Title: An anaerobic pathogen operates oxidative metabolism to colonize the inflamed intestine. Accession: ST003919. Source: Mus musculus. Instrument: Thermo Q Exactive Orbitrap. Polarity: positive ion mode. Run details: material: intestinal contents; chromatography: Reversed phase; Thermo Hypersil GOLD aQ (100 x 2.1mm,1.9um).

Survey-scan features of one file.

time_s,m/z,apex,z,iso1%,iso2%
1164,228.2323,1.6e6,-,-,-
1164,111.0201,1.5e6,-,-,-
1165,80.0498,1.5e6,-,-,-
1165,83.0609,2.1e6,-,-,-
1165,84.0812,5.9e6,1,7,-
1166,84.0812,5.9e6,-,-,-
1166,74.0964,3.5e6,-,-,-
1166,162.0762,8.1e5,-,-,-
1166,228.2323,2.4e6,1,15,1
1166,84.0812,5.6e6,-,-,-
1166,74.0964,3.5e6,-,-,-
1167,84.0812,5.7e6,-,-,-
1168,74.0964,3.4e6,-,-,-
1168,118.0862,1.8e6,-,-,-
1168,83.0609,1.8e6,-,-,-
1168,80.0498,1.6e6,-,-,-
1168,111.0202,1.5e6,-,-,-
1169,84.0813,5.8e6,-,-,-
1169,74.0964,3.4e6,-,-,-
1170,90.5262,8.1e5,-,-,-
1170,84.0812,5.8e6,-,-,-
1170,111.0202,1.4e6,-,-,-
1172,367.1329,9.0e5,1,27,4
1172,84.0812,4.8e6,-,-,-
1172,74.0964,2.9e6,-,-,-
1172,118.0862,1.9e6,-,-,-
1173,84.0812,4.9e6,-,-,-
1173,84.0812,5.4e6,-,-,-
1173,118.0862,1.9e6,-,-,-
1174,118.0863,1.7e6,-,-,-
1175,84.0813,4.9e6,1,6,-
1175,111.0202,1.2e6,-,-,-
1176,80.0498,1.5e6,-,-,-
1176,74.0964,3.1e6,-,-,-
1176,83.0609,1.6e6,-,-,-
1177,118.0862,1.8e6,-,-,-
1177,80.0498,1.4e6,-,-,-
1177,111.0202,1.3e6,-,-,-
1178,74.0964,3.2e6,-,-,-
1178,118.0862,1.8e6,-,-,-
1178,84.0813,5.5e6,-,-,-
1178,118.0863,1.7e6,-,-,-
1179,74.0964,3.2e6,-,-,-
1180,84.0812,5.7e6,-,-,-
1180,83.0609,2.0e6,-,-,-
1180,111.0202,1.4e6,-,-,-
1180,74.0964,3.0e6,-,-,-
1180,118.0862,1.7e6,-,-,-
1181,84.0813,5.3e6,-,-,-
1181,84.0812,5.9e6,-,-,-
1181,118.0861,1.7e6,-,-,-
1181,80.0498,1.5e6,-,-,-
1182,80.0498,1.5e6,-,-,-
1182,118.0862,1.9e6,-,-,-
1183,80.0498,1.5e6,-,-,-
1183,83.0609,1.8e6,-,-,-
1183,111.0202,1.5e6,-,-,-
1184,74.0964,2.8e6,-,-,-
1184,92.0372,1.0e6,-,-,-
1184,162.0762,7.9e5,-,-,-
1184,118.0862,1.9e6,-,-,-
1185,84.0813,4.8e6,-,-,-
1185,118.0862,1.7e6,-,-,-
1185,162.0761,7.9e5,-,-,-
1186,84.0812,5.7e6,-,-,-
1186,74.0964,2.9e6,-,-,-
1186,80.0498,1.5e6,-,-,-
1186,90.5262,8.2e5,-,-,-
1188,83.0609,2.1e6,-,-,-
1188,111.0202,1.5e6,-,-,-
1188,74.0964,2.8e6,-,-,-
1189,84.0812,6.2e6,-,-,-
1189,83.0609,1.8e6,-,-,-
1189,80.0498,1.5e6,-,-,-
1190,87.0809,8.0e5,-,-,-
1190,118.0862,1.7e6,-,-,-
1190,84.0812,6.2e6,1,6,-
1190,74.0964,2.8e6,-,-,-
1190,111.0202,1.5e6,-,-,-
1190,80.0498,1.5e6,-,-,-
1191,84.0813,5.0e6,-,-,-
1191,83.0609,1.9e6,-,-,-
1191,80.0498,1.5e6,-,-,-
1192,84.0812,5.8e6,-,-,-
1192,83.0609,1.9e6,-,-,-
1192,74.0964,2.9e6,-,-,-
1193,83.0609,2.1e6,-,-,-
1194,118.0862,2.0e6,-,-,-
1194,397.3789,8.1e5,1,23,4
1194,352.3209,9.2e5,1,23,3
1195,80.0498,1.6e6,-,-,-
1196,74.0964,2.8e6,-,-,-
1196,111.0202,1.4e6,-,-,-
1196,162.0762,8.2e5,-,-,-
1196,84.0812,5.7e6,1,7,-
1196,485.2875,1.9e6,1,24,3
1196,83.0609,1.9e6,-,-,-
1196,118.0862,1.9e6,-,-,-
1197,84.0812,5.4e6,-,-,-
1197,84.0813,6.0e6,1,7,-
1197,80.0498,1.6e6,-,-,-
1197,111.0202,1.5e6,-,-,-
1197,162.0762,8.0e5,-,-,-
1198,84.0812,6.0e6,1,7,-
1199,74.0964,2.5e6,-,-,-
1199,84.0812,5.6e6,-,-,-
1199,74.0964,2.6e6,-,-,-
1199,111.0201,1.5e6,-,-,-
1201,118.0862,1.9e6,-,-,-
1201,162.0761,8.2e5,-,-,-
1201,84.0812,5.8e6,-,-,-
1201,74.0964,2.7e6,-,-,-
1201,80.0498,1.6e6,-,-,-
1202,74.0964,2.5e6,-,-,-
1202,83.0609,1.5e6,-,-,-
1203,74.0964,2.5e6,-,-,-
1203,118.0861,1.8e6,-,-,-
1204,84.0812,5.1e6,-,-,-
1204,83.0609,1.4e6,-,-,-
1205,162.0761,8.3e5,-,-,-
1205,84.0812,5.4e6,-,-,-
1206,74.0964,2.5e6,-,-,-
1206,80.0497,1.6e6,-,-,-
1206,83.0609,1.6e6,-,-,-
1207,83.0608,1.9e6,-,-,-
1208,118.0861,1.7e6,-,-,-
1208,111.0201,1.5e6,-,-,-
1208,84.0812,5.8e6,-,-,-
1209,83.0609,1.9e6,-,-,-
1209,111.0201,1.4e6,-,-,-
1210,84.0812,5.4e6,-,-,-
1210,80.0498,1.4e6,-,-,-
1210,90.5262,8.2e5,-,-,-
1211,74.0964,2.2e6,-,-,-
1211,111.0201,1.4e6,-,-,-
1212,80.0498,1.6e6,-,-,-
1212,84.0812,5.3e6,-,-,-
1212,118.0861,1.9e6,-,-,-
1212,162.0761,8.2e5,-,-,-
1213,84.0812,5.6e6,-,-,-
1213,84.0812,4.8e6,-,-,-
1214,74.0964,2.4e6,-,-,-
1215,74.0964,2.2e6,-,-,-
1215,74.0964,2.4e6,-,-,-
1215,84.0812,5.8e6,-,-,-
1216,74.0964,2.2e6,-,-,-
1216,92.0372,1.1e6,-,-,-
1216,84.0813,5.2e6,-,-,-
1216,80.0498,1.5e6,-,-,-
1217,83.0609,1.6e6,-,-,-
1218,84.0812,5.5e6,-,-,-
1218,74.0964,2.3e6,-,-,-
1218,80.0498,1.4e6,-,-,-
1218,83.0609,1.7e6,-,-,-
1219,118.0862,1.6e6,-,-,-
1219,90.5262,8.1e5,-,-,-
1220,84.0812,5.9e6,-,-,-
1220,87.0809,7.9e5,-,-,-
1221,84.0813,5.5e6,1,0,-
1221,80.0498,1.5e6,-,-,-
1221,83.0609,1.9e6,1,1,-
1221,118.0862,1.8e6,-,-,-
1221,111.0202,1.5e6,-,-,-
1222,83.0609,1.9e6,1,1,-
1222,118.0862,1.8e6,-,-,-
1222,162.0762,8.5e5,-,-,-
1222,90.5262,8.2e5,-,-,-
1222,84.0812,5.4e6,-,-,-
1223,83.0609,1.6e6,-,-,-
1223,74.0964,2.1e6,-,-,-
1225,84.0812,5.2e6,-,-,-
1226,84.0812,5.4e6,-,-,-
1226,118.0862,1.8e6,-,-,-
1227,84.0812,6.0e6,-,-,-
1227,80.0498,1.5e6,-,-,-
1227,84.0813,5.5e6,-,-,-
1227,111.0202,1.6e6,-,-,-
1228,84.0812,5.9e6,-,-,-
1228,83.0609,2.1e6,-,-,-
1228,80.0498,1.6e6,-,-,-
1228,111.0202,1.5e6,-,-,-
1230,74.0964,2.1e6,-,-,-
1230,111.0202,1.5e6,-,-,-
1231,92.0373,1.0e6,-,-,-
1231,111.0202,1.6e6,-,-,-
1232,162.0762,8.9e5,-,-,-
1233,84.0813,5.4e6,-,-,-
1234,84.0813,5.5e6,1,5,-
1235,84.0813,4.7e6,-,-,-
1235,80.0498,1.5e6,-,-,-
1235,84.0812,5.5e6,-,-,-
1237,118.0862,2.0e6,-,-,-
1237,162.0762,9.4e5,-,-,-
1238,84.0812,5.7e6,-,-,-
1238,74.0964,2.1e6,-,-,-
1238,83.0609,1.9e6,-,-,-
1238,80.0498,1.6e6,-,-,-
1238,92.0372,1.0e6,-,-,-
1239,84.0812,5.5e6,-,-,-
1239,83.0609,2.0e6,-,-,-
